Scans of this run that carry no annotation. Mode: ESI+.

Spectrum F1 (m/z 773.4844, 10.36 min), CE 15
peaks = {773.4764: 100, 762.9692: 22, 747.4030: 20, 469.7066: 16, 726.2783: 14, 635.3901: 13, 765.6148: 13, 755.7202: 13, 726.1487: 13, 747.6520: 13}

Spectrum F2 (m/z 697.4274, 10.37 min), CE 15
peaks = {697.4324: 100, 688.0915: 29, 685.4326: 20, 683.6817: 19, 606.3750: 18, 683.4398: 18, 677.4275: 18, 501.7047: 18, 552.0856: 18, 568.7772: 16}

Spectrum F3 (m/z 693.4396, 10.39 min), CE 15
peaks = {683.0182: 100, 683.5798: 99, 689.3506: 96, 680.5634: 92, 633.4358: 87, 617.2420: 81, 678.0097: 81, 679.4374: 80, 685.4171: 78, 680.2133: 78}

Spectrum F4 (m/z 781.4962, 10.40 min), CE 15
peaks = {184.0725: 100, 767.2415: 40, 781.5067: 36, 779.8174: 31, 779.6935: 25, 781.4882: 23, 757.6018: 21, 774.3532: 20, 739.9969: 20, 757.6200: 19}

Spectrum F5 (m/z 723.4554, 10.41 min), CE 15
peaks = {723.4501: 100, 711.9423: 36, 714.1148: 24, 709.3609: 22, 695.2775: 19, 714.2894: 19, 711.4589: 19, 700.9995: 19, 711.1628: 19, 684.4183: 18}

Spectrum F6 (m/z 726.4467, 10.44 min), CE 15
peaks = {726.4445: 100, 714.6105: 49, 723.4447: 33, 702.0563: 29, 578.7620: 29, 701.9381: 23, 716.9241: 23, 574.8499: 22, 715.2394: 21, 716.7794: 21}

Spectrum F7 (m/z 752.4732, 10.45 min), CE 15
peaks = {725.8339: 100, 687.2659: 80, 736.1714: 77, 485.5616: 74, 717.4534: 72, 741.7256: 71, 748.6943: 68, 723.8417: 67, 472.1596: 64, 744.6083: 62}

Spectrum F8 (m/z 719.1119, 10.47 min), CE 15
peaks = {712.4371: 100, 706.0477: 94, 669.9547: 92, 711.8900: 85, 680.0920: 82, 687.4377: 81, 685.4417: 77, 672.9230: 69, 403.2512: 68, 700.8304: 61}

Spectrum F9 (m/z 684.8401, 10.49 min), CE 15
peaks = {668.4396: 100, 673.0850: 79, 627.4037: 68, 667.9938: 59, 374.2280: 56, 658.4169: 54, 591.3757: 50, 528.7174: 41, 645.4102: 40, 467.2982: 40}

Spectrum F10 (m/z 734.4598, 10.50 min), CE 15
peaks = {734.4698: 100, 696.7330: 40, 723.7772: 36, 719.4501: 35, 696.9877: 34, 649.9205: 33, 714.7593: 27, 89.0611: 26, 731.6361: 26, 728.3117: 23}

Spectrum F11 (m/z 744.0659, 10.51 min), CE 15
peaks = {744.0666: 100, 742.4686: 11, 703.6112: 10, 728.5961: 10, 717.1893: 9, 736.1365: 8, 726.1007: 7, 715.1068: 7, 715.0538: 7, 722.0143: 7}

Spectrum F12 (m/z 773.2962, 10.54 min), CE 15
peaks = {773.2915: 100, 773.3040: 32, 759.2857: 18, 761.6765: 17, 705.1100: 16, 89.0597: 14, 662.6218: 14, 466.3017: 14, 753.4626: 14, 762.5006: 14}

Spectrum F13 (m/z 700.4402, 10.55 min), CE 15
peaks = {700.4359: 100, 676.4170: 78, 653.5328: 74, 668.2206: 63, 686.9279: 57, 649.4009: 55, 678.2089: 52, 677.1674: 49, 691.6681: 49, 683.6208: 48}

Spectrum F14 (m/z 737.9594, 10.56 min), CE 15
peaks = {737.9600: 100, 706.9712: 94, 725.2302: 84, 726.6581: 78, 724.4631: 71, 607.3613: 61, 691.0077: 59, 726.7587: 59, 538.9986: 58, 728.9688: 55}

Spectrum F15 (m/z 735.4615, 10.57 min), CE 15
peaks = {735.4599: 100, 735.4724: 31, 733.7793: 23, 704.2815: 15, 622.7754: 13, 726.6143: 11, 718.8139: 10, 716.9760: 9, 730.5369: 9, 731.4874: 9}

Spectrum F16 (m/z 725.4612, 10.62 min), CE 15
peaks = {687.2590: 100, 713.9427: 98, 716.1505: 84, 585.3458: 80, 466.5089: 79, 710.7759: 78, 714.4452: 68, 715.0512: 68, 713.7754: 65, 708.9258: 64}

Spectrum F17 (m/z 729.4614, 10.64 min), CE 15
peaks = {729.4554: 100, 709.4343: 47, 692.7062: 45, 432.2651: 33, 684.9214: 23, 719.9359: 23, 716.8616: 23, 715.0398: 22, 713.6158: 22, 550.9051: 21}

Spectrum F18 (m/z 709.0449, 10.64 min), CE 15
peaks = {709.0356: 100, 684.5684: 54, 709.0543: 45, 697.2558: 37, 697.4369: 36, 701.1574: 32, 679.8517: 31, 699.9333: 30, 697.6297: 27, 696.9299: 27}

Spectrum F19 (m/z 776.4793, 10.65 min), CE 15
peaks = {776.4879: 100, 764.2746: 21, 753.4723: 19, 751.3314: 14, 765.3054: 14, 519.6022: 13, 759.7435: 13, 625.1371: 13, 764.8793: 13, 615.6448: 13}

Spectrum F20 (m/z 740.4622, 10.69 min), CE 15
peaks = {732.8458: 100, 403.4830: 87, 737.4219: 65, 738.5916: 58, 716.4222: 58, 733.9619: 56, 562.6889: 54, 702.9313: 53, 738.7878: 51, 678.4175: 50}

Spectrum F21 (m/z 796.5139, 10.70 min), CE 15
peaks = {796.5074: 100, 737.4469: 28, 788.5910: 19, 784.8838: 18, 770.4803: 16, 401.8768: 13, 785.2801: 13, 787.6524: 12, 453.0979: 11, 723.4509: 10}

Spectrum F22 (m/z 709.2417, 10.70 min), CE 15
peaks = {709.2410: 100, 697.4266: 37, 685.2624: 29, 677.6334: 28, 590.1612: 25, 697.7495: 24, 697.0345: 23, 702.0156: 22, 694.4395: 21, 697.8365: 21}

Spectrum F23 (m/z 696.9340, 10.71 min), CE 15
peaks = {696.9324: 100, 649.0009: 52, 666.4120: 34, 660.4144: 31, 676.1321: 31, 681.9905: 31, 688.2631: 31, 571.3374: 28, 691.1434: 26, 686.0134: 26}

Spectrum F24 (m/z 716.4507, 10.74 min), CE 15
peaks = {711.8077: 100, 693.1664: 96, 705.7623: 90, 695.2937: 84, 695.9010: 83, 671.3020: 77, 494.5569: 75, 654.7036: 75, 636.3962: 74, 688.4487: 74}

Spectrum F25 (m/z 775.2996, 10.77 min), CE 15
peaks = {760.4932: 100, 759.7302: 98, 579.7670: 91, 724.7206: 85, 746.9133: 80, 762.6440: 69, 760.8341: 67, 695.4219: 67, 762.9763: 67, 775.3106: 66}

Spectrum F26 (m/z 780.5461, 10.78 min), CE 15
peaks = {780.5460: 100, 597.4813: 52, 721.4752: 31, 576.5114: 14, 575.5029: 12, 598.4816: 11, 721.4889: 11, 146.9823: 10, 599.4952: 9, 722.4847: 9}

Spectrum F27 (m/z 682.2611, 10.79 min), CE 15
peaks = {682.2573: 100, 669.0106: 47, 674.0732: 37, 548.3440: 31, 671.2255: 30, 664.4261: 29, 672.4244: 29, 619.4659: 28, 674.6991: 28, 665.6639: 27}

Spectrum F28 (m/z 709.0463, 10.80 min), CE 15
peaks = {709.0536: 100, 697.7585: 42, 697.2648: 37, 709.0374: 35, 670.7713: 26, 642.8975: 21, 673.0847: 21, 682.1011: 21, 214.1133: 19, 665.2188: 19}

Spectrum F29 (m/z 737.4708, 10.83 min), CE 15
peaks = {737.4810: 100, 434.0786: 56, 737.4627: 52, 713.9698: 38, 723.4499: 38, 624.8652: 38, 694.7740: 37, 684.4261: 36, 636.1098: 35, 715.5915: 34}

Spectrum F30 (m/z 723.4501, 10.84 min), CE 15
peaks = {723.4573: 100, 707.1547: 44, 708.8490: 33, 682.1296: 29, 691.9426: 27, 715.4418: 27, 705.7363: 25, 713.0565: 25, 713.1393: 22, 714.1180: 22}

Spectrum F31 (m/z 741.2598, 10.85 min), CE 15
peaks = {741.2538: 100, 741.2658: 71, 739.4591: 38, 692.1088: 33, 717.0129: 31, 739.6453: 30, 482.2796: 29, 591.3672: 28, 709.2537: 28, 513.0134: 26}

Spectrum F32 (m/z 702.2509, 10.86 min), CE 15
peaks = {702.2596: 100, 693.2568: 66, 290.6840: 36, 397.2341: 36, 664.4199: 36, 177.1152: 35, 577.5614: 34, 674.7482: 33, 664.9267: 32, 656.2085: 32}

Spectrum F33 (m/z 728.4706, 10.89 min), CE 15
peaks = {693.4395: 100, 726.0536: 65, 507.3157: 65, 541.5837: 64, 719.1198: 60, 701.1084: 50, 697.0859: 46, 716.6149: 45, 721.6498: 44, 702.6550: 43}

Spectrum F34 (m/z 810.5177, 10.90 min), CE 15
peaks = {810.5128: 100, 796.7114: 86, 783.0521: 82, 801.4935: 77, 708.7591: 72, 796.4952: 59, 738.6811: 58, 800.2982: 56, 184.0711: 54, 776.3822: 53}

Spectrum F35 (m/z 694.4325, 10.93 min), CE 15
peaks = {694.4241: 100, 684.9198: 58, 549.3404: 32, 684.9102: 30, 667.4091: 28, 686.5607: 28, 668.9135: 27, 691.9550: 27, 682.2234: 26, 650.6701: 25}

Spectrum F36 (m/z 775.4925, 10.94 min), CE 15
peaks = {577.7507: 100, 741.8544: 79, 765.1392: 75, 741.6647: 70, 762.2769: 69, 775.4982: 69, 760.1049: 66, 767.8924: 62, 664.1669: 58, 387.2360: 56}

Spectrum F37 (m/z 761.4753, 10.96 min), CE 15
peaks = {761.4767: 100, 733.1999: 76, 750.2745: 70, 749.6724: 68, 669.1265: 67, 723.6841: 66, 728.1591: 61, 752.5487: 57, 758.4819: 56, 184.0712: 54}

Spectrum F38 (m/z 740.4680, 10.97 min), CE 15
peaks = {724.4824: 100, 736.5623: 99, 691.4527: 91, 727.5922: 71, 726.4523: 70, 732.4481: 68, 720.8177: 66, 639.9133: 64, 674.8109: 55, 573.4930: 54}

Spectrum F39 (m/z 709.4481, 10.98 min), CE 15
peaks = {709.4467: 100, 687.1965: 29, 641.3953: 24, 686.2801: 24, 696.6959: 22, 691.9680: 21, 675.1528: 20, 702.6508: 17, 707.5892: 16, 704.4555: 16}

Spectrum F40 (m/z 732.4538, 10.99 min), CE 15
peaks = {732.4629: 100, 732.4495: 30, 682.6526: 19, 706.6242: 18, 548.3236: 17, 643.3815: 16, 592.5056: 15, 718.6779: 14, 728.2759: 12, 723.7925: 12}

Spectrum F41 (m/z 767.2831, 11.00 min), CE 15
peaks = {767.2840: 100, 726.1207: 93, 732.4747: 82, 755.8916: 76, 759.3857: 76, 743.2907: 75, 598.8624: 74, 752.2386: 69, 734.2842: 68, 757.7936: 65}

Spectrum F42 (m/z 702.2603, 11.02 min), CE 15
peaks = {587.7377: 100, 585.0265: 73, 694.5717: 72, 702.2603: 66, 666.4232: 64, 665.1224: 61, 650.1580: 60, 668.1819: 55, 695.7192: 54, 682.2839: 53}

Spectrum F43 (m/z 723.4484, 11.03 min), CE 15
peaks = {723.4497: 100, 711.8491: 51, 710.6299: 33, 713.2841: 29, 653.1969: 25, 141.1451: 23, 328.2045: 22, 533.3251: 22, 712.2568: 22, 711.4641: 22}

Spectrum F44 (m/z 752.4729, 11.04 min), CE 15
peaks = {752.4764: 100, 697.0239: 64, 742.9575: 51, 697.2476: 48, 686.6753: 43, 741.2732: 43, 631.0470: 41, 726.2639: 37, 750.9413: 34, 721.9667: 34}

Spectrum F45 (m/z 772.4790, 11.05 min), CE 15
peaks = {772.4706: 100, 762.9707: 63, 760.9817: 61, 589.1182: 46, 764.3285: 41, 758.4782: 40, 655.0844: 39, 729.1252: 38, 749.6873: 34, 636.7208: 33}

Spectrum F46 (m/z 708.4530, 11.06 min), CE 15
peaks = {673.1669: 100, 556.0885: 88, 694.2485: 88, 697.2438: 80, 661.9155: 79, 487.2936: 75, 680.4128: 69, 666.2469: 59, 541.4943: 56, 683.8204: 55}

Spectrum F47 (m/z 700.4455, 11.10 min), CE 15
peaks = {489.3100: 100, 621.1555: 88, 496.3059: 87, 687.1558: 84, 255.1263: 79, 692.5714: 76, 672.5844: 70, 685.4339: 69, 692.7196: 68, 664.4160: 64}

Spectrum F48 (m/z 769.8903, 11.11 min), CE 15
peaks = {769.8801: 100, 677.4052: 38, 760.9669: 37, 756.0616: 35, 764.5598: 28, 744.1795: 23, 450.0379: 23, 685.6367: 23, 399.8868: 22, 736.2375: 21}

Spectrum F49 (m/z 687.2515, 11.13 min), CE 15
peaks = {666.3873: 100, 655.5756: 89, 456.2839: 63, 683.7741: 62, 677.4316: 59, 510.9540: 58, 667.5680: 56, 582.1376: 54, 659.1511: 53, 674.4421: 52}

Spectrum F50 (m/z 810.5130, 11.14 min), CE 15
peaks = {676.5658: 100, 796.3134: 64, 758.4435: 62, 686.9954: 57, 808.9246: 55, 774.0025: 54, 779.2747: 54, 780.1376: 54, 388.2411: 53, 666.0058: 51}

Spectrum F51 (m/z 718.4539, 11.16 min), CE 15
peaks = {573.7962: 100, 711.1003: 92, 668.2094: 80, 574.2109: 71, 701.0304: 62, 716.5059: 60, 690.7182: 58, 692.6050: 58, 718.4554: 58, 694.7998: 55}

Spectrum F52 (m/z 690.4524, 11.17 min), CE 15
peaks = {690.4445: 100, 629.1671: 79, 652.9319: 73, 501.8870: 61, 680.0870: 56, 688.8375: 54, 683.5770: 50, 684.1054: 50, 469.0318: 46, 480.9461: 43}

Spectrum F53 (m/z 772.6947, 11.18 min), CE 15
peaks = {761.1364: 100, 760.2955: 51, 698.7690: 49, 757.6483: 45, 761.6741: 39, 711.9535: 35, 732.2025: 33, 741.0645: 33, 441.9315: 32, 165.1034: 30}

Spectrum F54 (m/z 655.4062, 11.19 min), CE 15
peaks = {655.4011: 100, 489.3015: 92, 579.9528: 82, 592.6998: 81, 503.6041: 80, 133.0873: 75, 647.9822: 75, 646.7206: 73, 646.2422: 73, 644.6076: 72}

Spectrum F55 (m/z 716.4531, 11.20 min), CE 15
peaks = {575.9185: 100, 682.8242: 87, 680.7319: 71, 643.5449: 69, 699.7462: 67, 712.1924: 65, 383.2290: 64, 679.9342: 59, 709.5701: 58, 693.4152: 54}

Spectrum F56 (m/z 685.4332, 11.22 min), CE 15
peaks = {685.4365: 100, 673.4181: 39, 661.1669: 33, 643.4069: 33, 277.8687: 31, 662.5277: 28, 385.9652: 28, 133.0850: 24, 670.5936: 24, 658.9774: 23}

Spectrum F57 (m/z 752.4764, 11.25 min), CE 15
peaks = {741.4647: 100, 752.4707: 55, 744.0717: 48, 738.4504: 47, 725.7825: 45, 742.2443: 45, 379.2212: 41, 750.7825: 41, 684.4260: 40, 671.9166: 36}

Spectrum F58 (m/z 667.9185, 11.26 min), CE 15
peaks = {560.3552: 100, 376.2238: 95, 549.3399: 94, 653.8930: 91, 562.3536: 78, 581.3615: 68, 484.2783: 68, 607.3645: 64, 518.3213: 60, 421.9255: 59}

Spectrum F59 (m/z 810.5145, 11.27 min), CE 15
peaks = {787.1819: 100, 347.2169: 73, 793.1521: 65, 736.9533: 57, 184.0740: 53, 726.2716: 52, 771.0902: 48, 710.4346: 47, 789.8313: 47, 157.1059: 46}

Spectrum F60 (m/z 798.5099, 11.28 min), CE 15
peaks = {798.5197: 100, 775.3215: 93, 785.9820: 87, 505.9652: 85, 785.2865: 72, 782.8838: 71, 646.4019: 69, 789.6717: 67, 733.2514: 66, 579.0911: 62}

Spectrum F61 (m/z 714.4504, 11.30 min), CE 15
peaks = {714.4457: 100, 702.8602: 75, 689.7655: 75, 645.3897: 67, 704.1029: 59, 678.8196: 42, 651.2021: 41, 696.6821: 40, 461.2707: 38, 712.4470: 37}

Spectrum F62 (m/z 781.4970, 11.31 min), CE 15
peaks = {781.4898: 100, 770.0856: 42, 184.0721: 31, 761.3086: 28, 767.2556: 26, 458.7728: 25, 580.6114: 22, 710.4714: 22, 723.4484: 22, 577.6937: 21}

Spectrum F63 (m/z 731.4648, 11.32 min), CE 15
peaks = {731.4658: 100, 712.4319: 36, 721.2913: 33, 689.9178: 31, 718.2477: 29, 702.5726: 28, 703.9572: 27, 439.7644: 25, 588.3706: 23, 636.0505: 23}

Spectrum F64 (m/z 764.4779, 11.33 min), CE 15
peaks = {753.0678: 100, 691.6812: 88, 764.4750: 78, 562.6891: 61, 736.2801: 60, 733.6289: 57, 505.9830: 56, 753.8058: 55, 741.9815: 54, 762.2710: 53}

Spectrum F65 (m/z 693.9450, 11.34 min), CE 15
peaks = {684.7798: 100, 686.6874: 77, 613.1191: 74, 680.9504: 71, 545.0936: 70, 552.0787: 65, 686.4222: 65, 660.4362: 63, 669.4150: 62, 686.9202: 61}

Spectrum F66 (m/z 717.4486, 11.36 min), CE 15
peaks = {707.7163: 100, 717.4576: 81, 704.2943: 80, 714.9543: 52, 551.3146: 49, 542.5234: 48, 696.7085: 45, 709.5765: 45, 704.0364: 45, 715.1161: 40}

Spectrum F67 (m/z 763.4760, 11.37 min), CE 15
peaks = {763.4802: 100, 290.7213: 80, 752.9613: 72, 614.5980: 68, 743.0236: 66, 752.6701: 65, 731.4342: 62, 738.5374: 60, 736.4673: 57, 752.8182: 57}

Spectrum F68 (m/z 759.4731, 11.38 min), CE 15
peaks = {184.0721: 100, 644.5970: 21, 705.6987: 21, 679.8442: 20, 755.6592: 18, 750.0893: 17, 755.9355: 16, 670.3256: 16, 647.5989: 15, 750.5123: 15}

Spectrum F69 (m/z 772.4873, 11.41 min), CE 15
peaks = {584.2072: 100, 755.8734: 81, 759.4598: 65, 703.6164: 55, 532.3080: 54, 557.6864: 48, 730.6321: 48, 700.7106: 47, 764.2751: 46, 691.2302: 46}

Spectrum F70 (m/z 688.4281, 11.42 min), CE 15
peaks = {667.4047: 100, 658.0647: 73, 680.2420: 70, 402.7442: 68, 476.0793: 63, 491.8504: 62, 609.1389: 62, 650.1641: 59, 648.0854: 58, 575.6672: 58}

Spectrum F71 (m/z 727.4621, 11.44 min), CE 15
peaks = {698.4039: 100, 714.9429: 72, 583.1636: 56, 714.4318: 53, 714.8571: 53, 687.4315: 49, 448.8692: 48, 699.7719: 48, 457.0213: 46, 519.0786: 42}

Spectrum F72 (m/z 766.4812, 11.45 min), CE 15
peaks = {749.3702: 100, 657.6709: 86, 726.7715: 82, 683.4174: 73, 756.2750: 73, 766.4843: 71, 741.1317: 70, 738.6219: 67, 589.7720: 66, 756.0830: 66}

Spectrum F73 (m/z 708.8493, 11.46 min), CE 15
peaks = {582.3618: 100, 682.0098: 89, 679.7546: 76, 694.7394: 73, 696.0583: 70, 619.0246: 64, 700.1175: 60, 682.2668: 58, 694.3455: 56, 606.9995: 52}

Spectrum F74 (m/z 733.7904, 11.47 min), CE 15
peaks = {684.8284: 100, 731.9543: 96, 697.2601: 87, 691.8057: 84, 601.3704: 78, 693.6155: 77, 708.6339: 73, 535.3306: 68, 601.8721: 67, 619.8105: 66}

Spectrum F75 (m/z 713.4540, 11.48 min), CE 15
peaks = {704.4394: 100, 510.3114: 75, 665.2661: 66, 609.7865: 58, 701.9519: 55, 702.0967: 53, 705.3035: 47, 688.6870: 45, 489.9034: 43, 571.0784: 39}

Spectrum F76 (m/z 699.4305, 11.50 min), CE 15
peaks = {692.6500: 100, 699.4344: 84, 677.9067: 83, 687.9327: 65, 641.9607: 59, 689.7822: 54, 693.7093: 53, 651.7896: 50, 680.1188: 50, 671.6227: 48}

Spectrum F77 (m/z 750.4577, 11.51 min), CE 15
peaks = {736.9895: 100, 738.2928: 86, 750.4551: 85, 732.7488: 68, 735.9558: 66, 738.0991: 51, 436.4645: 48, 715.3462: 47, 664.9098: 36, 716.9529: 35}

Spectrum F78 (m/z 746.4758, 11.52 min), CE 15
peaks = {746.4669: 100, 735.4561: 32, 733.3239: 28, 726.7783: 27, 713.8627: 22, 629.5375: 18, 724.4560: 17, 658.8993: 15, 473.7772: 15, 640.0730: 14}

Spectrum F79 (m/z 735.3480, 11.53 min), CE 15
peaks = {675.4527: 100, 714.1116: 93, 721.4408: 81, 723.0686: 73, 717.6620: 65, 730.3710: 60, 637.7370: 55, 722.4661: 53, 692.7814: 51, 692.2906: 50}

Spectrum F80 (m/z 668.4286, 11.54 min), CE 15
peaks = {550.9518: 100, 631.0504: 92, 609.5793: 85, 653.8096: 76, 475.1317: 60, 638.8746: 57, 186.1254: 55, 650.3942: 52, 89.0585: 51, 478.7210: 51}

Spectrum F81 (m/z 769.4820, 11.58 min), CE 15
peaks = {560.7266: 100, 760.7991: 59, 752.9789: 59, 693.9568: 54, 762.2121: 53, 723.5045: 52, 751.3467: 52, 759.7504: 52, 684.7186: 51, 603.1505: 49}

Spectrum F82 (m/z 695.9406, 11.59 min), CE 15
peaks = {674.9128: 100, 668.0136: 88, 534.0853: 78, 688.1367: 71, 495.3243: 70, 687.5797: 67, 572.3490: 63, 683.0262: 60, 686.4008: 56, 677.6227: 54}

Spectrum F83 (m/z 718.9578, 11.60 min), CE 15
peaks = {711.0164: 100, 624.6569: 80, 262.7361: 72, 88.0486: 68, 710.1553: 65, 671.5155: 64, 549.3392: 63, 457.0398: 62, 620.4484: 58, 319.1687: 57}

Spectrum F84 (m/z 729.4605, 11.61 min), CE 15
peaks = {678.0927: 100, 708.5633: 84, 729.4542: 80, 707.9944: 71, 717.4700: 63, 324.1953: 60, 702.1049: 57, 673.5636: 54, 726.9996: 54, 721.4429: 52}

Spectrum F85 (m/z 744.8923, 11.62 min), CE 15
peaks = {597.3568: 100, 736.9008: 98, 721.8843: 83, 735.6080: 75, 549.3457: 74, 630.1993: 69, 737.9749: 63, 726.1104: 60, 513.1344: 58, 519.3284: 57}

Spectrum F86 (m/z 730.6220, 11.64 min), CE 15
peaks = {707.5699: 100, 714.8932: 82, 679.4405: 79, 721.6190: 76, 722.7189: 68, 715.5424: 67, 721.1264: 66, 728.9780: 66, 722.0729: 65, 721.9930: 61}

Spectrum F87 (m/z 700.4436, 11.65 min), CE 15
peaks = {626.9928: 100, 448.4050: 85, 689.3137: 80, 700.4487: 75, 656.9095: 62, 688.4437: 62, 621.8025: 58, 597.3726: 55, 543.6018: 54, 530.5161: 48}

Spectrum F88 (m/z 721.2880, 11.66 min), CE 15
peaks = {721.2853: 100, 708.9310: 62, 608.1475: 58, 689.2703: 54, 707.6631: 50, 711.5971: 50, 700.8713: 37, 545.0334: 35, 719.4426: 35, 548.1394: 34}

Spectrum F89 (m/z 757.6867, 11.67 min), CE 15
peaks = {184.0729: 100, 333.2118: 41, 746.4594: 32, 691.6786: 32, 679.8146: 25, 594.0785: 21, 640.0571: 21, 750.0833: 21, 720.6661: 21, 748.7877: 21}

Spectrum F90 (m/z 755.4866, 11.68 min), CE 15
peaks = {184.0733: 100, 755.4780: 57, 638.3886: 38, 499.9793: 29, 614.3771: 27, 731.7091: 26, 721.0540: 23, 515.8046: 20, 742.0630: 20, 746.1254: 20}

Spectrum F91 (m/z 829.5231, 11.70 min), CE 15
peaks = {829.5219: 100, 331.1032: 10, 331.0952: 10, 575.2977: 6, 575.3085: 5, 521.4161: 5, 822.2119: 4, 731.1117: 3, 706.7562: 3, 787.3159: 2}

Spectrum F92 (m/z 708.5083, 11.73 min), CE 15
peaks = {663.4507: 100, 495.2632: 93, 551.3238: 60, 607.3884: 49, 552.3308: 38, 496.2680: 32, 608.3872: 28, 664.4588: 24, 439.2000: 23, 708.5102: 20}

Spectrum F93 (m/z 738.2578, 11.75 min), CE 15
peaks = {495.2952: 100, 669.4272: 58, 680.0881: 55, 186.1219: 54, 636.4025: 46, 598.2229: 44, 639.8774: 37, 697.6987: 37, 708.9312: 36, 733.4233: 36}

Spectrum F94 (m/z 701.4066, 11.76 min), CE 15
peaks = {701.4055: 100, 682.2045: 10, 687.7517: 10, 688.6231: 8, 472.5338: 8, 677.2574: 8, 449.4738: 8, 670.4202: 7, 589.3448: 6, 676.9287: 6}

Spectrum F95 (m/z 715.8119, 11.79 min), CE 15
peaks = {640.6353: 100, 460.9521: 77, 702.3591: 72, 695.4279: 68, 545.3386: 66, 713.9396: 62, 680.9329: 58, 603.6049: 57, 706.2827: 53, 655.9146: 50}

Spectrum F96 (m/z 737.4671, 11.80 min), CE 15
peaks = {597.0898: 100, 722.7708: 95, 737.4745: 93, 726.4724: 73, 737.4655: 61, 711.2165: 57, 513.7241: 56, 576.6890: 54, 735.9665: 49, 672.9066: 44}

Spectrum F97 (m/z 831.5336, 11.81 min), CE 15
peaks = {831.5405: 100, 829.6453: 88, 829.7366: 87, 782.7963: 53, 636.0770: 52, 383.2124: 48, 819.8827: 47, 174.9341: 43, 760.2357: 43, 689.3600: 42}

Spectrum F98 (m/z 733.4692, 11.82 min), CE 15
peaks = {702.2793: 100, 703.9566: 93, 720.8472: 91, 365.2412: 85, 708.6622: 74, 706.1019: 71, 609.7674: 67, 722.6404: 66, 721.9595: 64, 731.8668: 58}

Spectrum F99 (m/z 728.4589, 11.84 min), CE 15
peaks = {472.2863: 100, 636.1324: 97, 602.5652: 75, 728.4555: 74, 723.6663: 67, 641.6201: 65, 705.3161: 61, 720.7001: 60, 581.2020: 56, 493.7635: 54}

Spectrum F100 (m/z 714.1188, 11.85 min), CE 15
peaks = {608.5723: 100, 684.2841: 89, 454.7273: 80, 691.8207: 72, 700.4300: 69, 596.9402: 64, 706.4543: 63, 689.6048: 62, 566.3438: 59, 558.3526: 49}

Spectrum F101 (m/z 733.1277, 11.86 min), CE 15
peaks = {576.2025: 100, 517.3034: 97, 565.7612: 96, 647.1787: 87, 562.1923: 86, 727.1611: 82, 682.8533: 74, 598.3868: 72, 729.1143: 71, 725.1962: 64}

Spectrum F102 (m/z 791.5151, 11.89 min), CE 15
peaks = {784.7545: 100, 778.5040: 87, 746.0927: 84, 776.5963: 84, 600.3531: 79, 448.0105: 77, 776.7072: 77, 607.1725: 70, 752.8927: 69, 762.4792: 66}

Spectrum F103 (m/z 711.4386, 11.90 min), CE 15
peaks = {694.4387: 100, 553.0013: 93, 614.6970: 91, 711.4435: 90, 632.4555: 85, 479.7921: 79, 700.2498: 70, 547.8417: 62, 545.5677: 59, 593.6556: 59}

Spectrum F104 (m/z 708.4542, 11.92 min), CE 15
peaks = {687.4950: 100, 701.9670: 100, 599.5789: 96, 697.4214: 85, 450.7838: 79, 634.7291: 72, 708.4551: 71, 665.5589: 71, 649.3995: 65, 699.4278: 65}

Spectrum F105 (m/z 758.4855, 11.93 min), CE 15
peaks = {758.4782: 100, 184.0715: 40, 184.0762: 38, 730.7910: 38, 711.4299: 37, 706.4428: 35, 499.9786: 30, 741.4227: 28, 756.4172: 27, 680.1739: 26}

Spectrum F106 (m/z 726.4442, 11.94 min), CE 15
peaks = {726.4528: 100, 663.4067: 64, 672.6860: 63, 548.5815: 53, 669.9979: 53, 697.5845: 53, 711.8961: 52, 714.4493: 44, 723.5217: 38, 702.6521: 36}

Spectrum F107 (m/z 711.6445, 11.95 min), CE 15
peaks = {711.6464: 100, 461.1393: 73, 614.5962: 69, 701.7684: 53, 676.0063: 48, 661.4066: 45, 504.5002: 44, 554.3071: 41, 699.2755: 39, 449.7763: 38}

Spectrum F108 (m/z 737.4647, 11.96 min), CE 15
peaks = {716.5823: 100, 507.0779: 76, 689.9154: 75, 737.4647: 64, 432.8870: 64, 724.0654: 54, 89.0612: 54, 726.4265: 50, 684.4171: 49, 609.0630: 48}

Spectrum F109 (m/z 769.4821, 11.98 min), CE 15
peaks = {767.8701: 100, 542.0758: 85, 465.2706: 82, 576.8643: 80, 719.6060: 78, 755.0892: 75, 755.8581: 65, 759.2045: 60, 764.1427: 57, 573.4505: 51}

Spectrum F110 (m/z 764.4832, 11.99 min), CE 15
peaks = {764.4833: 100, 609.2146: 75, 755.9937: 50, 755.3070: 42, 682.8669: 42, 700.9467: 40, 647.4160: 38, 759.3267: 38, 750.8553: 38, 713.1797: 37}

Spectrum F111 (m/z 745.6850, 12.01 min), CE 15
peaks = {625.0605: 100, 526.6526: 98, 690.7035: 84, 612.9759: 83, 595.0239: 81, 508.9100: 79, 573.9122: 76, 549.3433: 74, 733.4664: 74, 658.2657: 71}

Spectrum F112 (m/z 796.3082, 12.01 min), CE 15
peaks = {787.4860: 100, 791.9962: 93, 677.4493: 81, 770.0897: 70, 637.6232: 54, 771.9758: 53, 602.3920: 48, 728.4474: 47, 761.1974: 46, 762.9692: 45}

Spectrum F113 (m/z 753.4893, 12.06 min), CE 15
peaks = {748.7728: 100, 748.4799: 75, 452.2769: 65, 738.7950: 64, 743.9534: 61, 570.3493: 61, 594.4974: 60, 716.7429: 59, 401.2495: 57, 647.6312: 57}

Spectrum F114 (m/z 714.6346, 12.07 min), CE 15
peaks = {705.7648: 100, 457.2992: 73, 502.9748: 65, 706.6233: 61, 670.6334: 55, 333.4117: 54, 526.3149: 53, 649.4193: 52, 693.1179: 51, 466.8028: 49}

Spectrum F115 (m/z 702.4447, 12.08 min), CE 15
peaks = {699.2258: 100, 702.4350: 92, 298.9845: 80, 573.6811: 78, 694.7434: 72, 667.3962: 70, 514.1162: 69, 621.7289: 67, 672.4102: 64, 691.0641: 64}

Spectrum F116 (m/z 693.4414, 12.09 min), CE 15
peaks = {687.2144: 100, 686.4321: 56, 691.9263: 52, 682.0963: 51, 594.9690: 39, 442.8687: 38, 510.4994: 37, 626.0653: 35, 512.0587: 34, 670.2477: 32}

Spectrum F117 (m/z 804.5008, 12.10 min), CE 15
peaks = {461.9358: 100, 795.2158: 99, 739.9739: 81, 650.4280: 72, 606.8868: 71, 784.7681: 64, 685.8338: 53, 793.8812: 53, 707.7078: 51, 644.6276: 50}

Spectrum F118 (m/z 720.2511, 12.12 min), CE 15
peaks = {718.4448: 100, 714.5760: 98, 705.2875: 97, 557.3372: 94, 707.4070: 94, 672.1821: 85, 489.7941: 85, 679.6249: 79, 686.0980: 78, 696.7813: 77}

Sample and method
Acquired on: Waters SYNAPT G2-S
